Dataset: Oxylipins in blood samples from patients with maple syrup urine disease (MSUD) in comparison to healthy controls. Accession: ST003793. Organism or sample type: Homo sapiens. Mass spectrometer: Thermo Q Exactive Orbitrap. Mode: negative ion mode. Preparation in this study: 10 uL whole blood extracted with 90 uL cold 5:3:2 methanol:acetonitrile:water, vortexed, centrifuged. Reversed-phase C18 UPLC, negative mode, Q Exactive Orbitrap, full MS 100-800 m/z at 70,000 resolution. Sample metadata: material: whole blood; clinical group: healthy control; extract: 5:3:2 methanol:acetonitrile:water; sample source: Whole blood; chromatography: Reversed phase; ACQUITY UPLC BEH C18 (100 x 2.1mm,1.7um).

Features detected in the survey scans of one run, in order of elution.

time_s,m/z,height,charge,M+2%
183,476.244,4.0e5,1,-
183,161.893,3.2e5,-,-
183,160.975,2.1e5,-,-
183,251.128,1.4e5,-,-
183,355.249,9.4e4,-,-
183,498.227,6.8e4,-,-
183,561.232,6.6e4,-,-
183,365.210,1.1e5,-,-
184,474.228,1.5e5,1,-
184,156.998,8.6e4,-,-
184,567.318,7.8e4,-,-
184,552.258,6.8e4,-,-
184,221.118,3.2e5,-,-
184,343.213,2.6e5,1,-
184,664.310,1.4e5,-,-
184,311.104,7.1e4,-,-
185,465.250,4.7e5,1,-
185,295.228,1.3e5,-,-
185,484.328,1.2e5,-,-
185,586.293,1.1e5,-,-
185,307.192,7.4e4,-,-
185,263.127,7.2e4,-,-
185,289.106,6.4e4,-,-
185,261.074,7.1e4,-,-
185,327.135,2.4e5,1,-
186,281.140,2.7e5,1,-
186,223.134,1.4e5,-,-
186,184.079,1.1e5,-,-
186,510.285,2.3e5,-,-
186,343.130,2.2e5,-,-
186,222.878,6.5e4,-,-
186,654.271,6.5e4,-,-
186,642.307,6.3e4,-,-
187,311.223,5.9e5,1,-
187,624.339,2.7e5,1,-
187,311.666,1.0e5,-,-
187,461.221,1.1e5,-,-
187,379.211,6.8e4,-,-
187,443.229,4.7e5,1,-
187,400.183,8.0e4,-,-
